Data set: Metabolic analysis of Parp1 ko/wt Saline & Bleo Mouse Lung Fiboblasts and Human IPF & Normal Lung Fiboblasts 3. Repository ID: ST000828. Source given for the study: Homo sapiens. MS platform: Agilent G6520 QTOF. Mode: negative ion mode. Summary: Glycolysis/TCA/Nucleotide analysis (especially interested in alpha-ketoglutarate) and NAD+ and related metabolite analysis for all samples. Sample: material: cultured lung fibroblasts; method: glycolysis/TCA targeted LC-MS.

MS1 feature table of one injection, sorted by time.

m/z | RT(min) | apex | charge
294.114 | 5.60 | 1.0e3 | -
297.150 | 5.61 | 8.4e2 | -
869.554 | 5.61 | 8.0e2 | -
174.992 | 5.63 | 1.1e3 | -
146.080 | 5.63 | 5.7e2 | -
271.226 | 5.66 | 9.6e2 | -
303.233 | 5.68 | 1.2e3 | -
224.164 | 5.68 | 9.6e2 | -
218.033 | 5.68 | 7.6e2 | -
242.172 | 5.68 | 7.1e2 | -
481.964 | 5.68 | 7.1e2 | -
469.939 | 5.68 | 6.1e2 | -
209.084 | 5.70 | 8.4e2 | -
325.175 | 5.70 | 8.0e2 | -
244.138 | 5.70 | 6.4e2 | -
129.051 | 5.70 | 5.8e2 | -
150.937 | 5.70 | 5.6e2 | -
296.137 | 5.71 | 1.4e3 | -
379.084 | 5.71 | 9.9e2 | -
225.077 | 5.73 | 7.4e2 | -
150.932 | 5.75 | 6.6e2 | -
113.022 | 5.76 | 8.9e2 | -
177.042 | 5.76 | 8.7e2 | -
265.149 | 5.76 | 6.7e2 | -
293.072 | 5.76 | 6.3e2 | -
318.073 | 5.78 | 8.9e2 | -
197.153 | 5.78 | 7.3e2 | -
208.935 | 5.78 | 6.3e2 | -
1007.997 | 5.80 | 8.4e2 | -
224.168 | 5.80 | 6.2e2 | -
154.946 | 5.81 | 8.8e2 | -
509.289 | 5.81 | 6.1e2 | -
969.000 | 5.81 | 5.8e2 | -
243.069 | 5.83 | 1.5e3 | -
344.134 | 5.85 | 1.3e3 | -
299.005 | 5.86 | 8.6e2 | -
357.928 | 5.86 | 7.4e2 | -
884.008 | 5.86 | 7.4e2 | -
282.250 | 5.86 | 6.6e2 | -
117.015 | 5.86 | 6.2e2 | -
197.060 | 5.86 | 6.0e2 | -
151.047 | 5.90 | 7.8e2 | -
224.164 | 5.90 | 7.3e2 | -
994.034 | 5.90 | 6.2e2 | -
146.080 | 5.90 | 5.8e2 | -
225.075 | 5.91 | 7.2e2 | -
113.019 | 5.91 | 6.5e2 | -
243.071 | 5.93 | 1.1e3 | -
294.177 | 5.95 | 6.4e2 | -
271.223 | 5.96 | 1.1e3 | -
242.213 | 5.96 | 5.8e2 | -
269.242 | 5.98 | 1.1e3 | -
263.054 | 5.98 | 1.1e3 | -
88.039 | 5.98 | 8.9e2 | -
709.946 | 5.98 | 5.7e2 | -
298.999 | 6.00 | 9.2e2 | -
187.129 | 6.00 | 6.6e2 | -
276.047 | 6.00 | 6.4e2 | -
183.008 | 6.00 | 5.7e2 | -
211.064 | 6.00 | 5.7e2 | -
115.070 | 6.01 | 1.6e3 | -
248.043 | 6.03 | 1.3e3 | -
310.173 | 6.03 | 7.5e2 | -
242.217 | 6.03 | 6.8e2 | -
387.012 | 6.03 | 5.6e2 | -
208.071 | 6.06 | 1.5e3 | -
152.932 | 6.06 | 8.5e2 | -
317.116 | 6.06 | 6.6e2 | -
151.050 | 6.08 | 1.1e3 | -
176.991 | 6.08 | 7.3e2 | -
347.007 | 6.08 | 7.3e2 | -
1036.067 | 6.08 | 5.7e2 | -
1034.989 | 6.09 | 7.1e2 | -
177.037 | 6.09 | 7.0e2 | -
603.953 | 6.09 | 5.7e2 | -
311.168 | 6.11 | 1.2e3 | -
172.140 | 6.11 | 1.1e3 | -
183.004 | 6.11 | 8.4e2 | -
117.016 | 6.13 | 6.0e2 | -
274.050 | 6.14 | 9.9e2 | -
166.076 | 6.14 | 9.1e2 | -
129.087 | 6.14 | 7.8e2 | -
209.148 | 6.14 | 6.2e2 | -
294.175 | 6.14 | 5.8e2 | -
265.150 | 6.18 | 7.3e2 | -
225.081 | 6.18 | 5.9e2 | -
271.224 | 6.23 | 9.0e2 | -
999.016 | 6.23 | 7.2e2 | -
151.046 | 6.23 | 6.3e2 | -
194.907 | 6.23 | 6.1e2 | -
171.102 | 6.24 | 1.1e3 | -
251.093 | 6.24 | 8.4e2 | -
180.052 | 6.24 | 5.9e2 | -
271.085 | 6.26 | 9.3e2 | -
223.021 | 6.26 | 7.7e2 | -
213.964 | 6.26 | 6.4e2 | -
968.985 | 6.28 | 5.5e2 | -
238.083 | 6.29 | 7.2e2 | -
138.019 | 6.31 | 1.2e3 | -
263.051 | 6.33 | 1.3e3 | -
172.959 | 6.34 | 1.4e3 | -
299.004 | 6.34 | 8.3e2 | -
269.245 | 6.34 | 6.7e2 | -
177.042 | 6.34 | 6.0e2 | -
279.233 | 6.34 | 5.9e2 | -
265.146 | 6.36 | 7.1e2 | -
481.963 | 6.36 | 5.6e2 | -
417.074 | 6.38 | 6.9e2 | -
318.063 | 6.39 | 1.1e3 | -
243.080 | 6.39 | 8.8e2 | -
317.113 | 6.39 | 7.8e2 | -
199.007 | 6.41 | 1.1e3 | -
325.019 | 6.41 | 9.8e2 | -
154.947 | 6.41 | 9.1e2 | -
150.042 | 6.41 | 8.9e2 | -
388.133 | 6.41 | 6.5e2 | -
253.134 | 6.43 | 1.2e3 | -
309.174 | 6.44 | 9.5e2 | -
177.039 | 6.44 | 7.4e2 | -
181.007 | 6.46 | 5.7e2 | -
176.989 | 6.48 | 1.0e3 | -
269.243 | 6.48 | 7.3e2 | -
211.063 | 6.48 | 6.5e2 | -
339.030 | 6.49 | 1.1e3 | -
253.214 | 6.49 | 1.0e3 | -
223.024 | 6.49 | 7.1e2 | -
984.995 | 6.49 | 6.1e2 | -
1036.053 | 6.49 | 5.6e2 | -
171.101 | 6.51 | 1.0e3 | -
345.088 | 6.51 | 8.8e2 | -
423.091 | 6.51 | 5.7e2 | -
325.015 | 6.54 | 1.2e3 | -
150.932 | 6.54 | 8.6e2 | -
185.152 | 6.56 | 9.8e2 | -
379.081 | 6.56 | 8.5e2 | -
152.934 | 6.56 | 5.7e2 | -
263.053 | 6.58 | 1.4e3 | -
318.069 | 6.58 | 8.9e2 | -
329.092 | 6.58 | 5.9e2 | -
286.101 | 6.58 | 5.7e2 | -
293.075 | 6.59 | 7.1e2 | -
994.029 | 6.62 | 7.0e2 | -
421.168 | 6.62 | 6.7e2 | -
985.000 | 6.62 | 5.9e2 | -
305.018 | 6.64 | 9.3e2 | -
999.025 | 6.64 | 8.3e2 | -
347.012 | 6.64 | 7.5e2 | -
305.248 | 6.64 | 6.9e2 | -
417.070 | 6.64 | 6.4e2 | -
756.990 | 6.64 | 5.7e2 | -
171.100 | 6.67 | 1.2e3 | -
377.088 | 6.69 | 1.1e3 | -
204.083 | 6.69 | 1.0e3 | -
177.036 | 6.69 | 8.0e2 | -
225.079 | 6.69 | 7.1e2 | -
166.075 | 6.71 | 6.6e2 | -
248.042 | 6.74 | 1.6e3 | -
339.026 | 6.74 | 8.9e2 | -
187.129 | 6.76 | 6.5e2 | -
858.971 | 6.76 | 5.7e2 | -
418.107 | 6.77 | 9.3e2 | -
325.012 | 6.79 | 1.0e3 | -
176.987 | 6.79 | 9.2e2 | -
152.931 | 6.79 | 5.6e2 | -
284.267 | 6.81 | 1.4e3 | -
177.041 | 6.81 | 7.2e2 | -
317.112 | 6.81 | 6.4e2 | -
263.052 | 6.82 | 1.5e3 | -
325.018 | 6.84 | 9.3e2 | -
262.061 | 6.86 | 8.0e2 | -
969.002 | 6.86 | 7.3e2 | -
150.039 | 6.86 | 6.9e2 | -
999.015 | 6.86 | 6.7e2 | -
299.000 | 6.87 | 9.4e2 | -
418.110 | 6.87 | 8.4e2 | -
194.905 | 6.89 | 6.5e2 | -
274.050 | 6.92 | 1.2e3 | -
293.179 | 6.94 | 7.5e2 | -
199.167 | 6.96 | 9.5e2 | -
177.038 | 6.96 | 7.9e2 | -
242.172 | 6.96 | 7.9e2 | -
271.152 | 6.96 | 6.5e2 | -
208.071 | 6.97 | 1.4e3 | -
211.064 | 6.97 | 6.4e2 | -
293.081 | 6.99 | 6.1e2 | -
276.049 | 6.99 | 5.6e2 | -
189.011 | 7.01 | 5.7e2 | -
593.977 | 7.02 | 7.6e2 | -
265.150 | 7.04 | 6.3e2 | -
305.018 | 7.06 | 1.1e3 | -
174.990 | 7.06 | 1.0e3 | -
271.085 | 7.06 | 9.0e2 | -
305.245 | 7.06 | 8.9e2 | -
149.047 | 7.06 | 8.2e2 | -
1176.225 | 7.06 | 8.1e2 | -
828.986 | 7.06 | 7.3e2 | -
377.081 | 7.06 | 7.2e2 | -
989.016 | 7.06 | 5.8e2 | -
1005.001 | 7.06 | 5.6e2 | -
128.035 | 7.07 | 1.3e3 | -
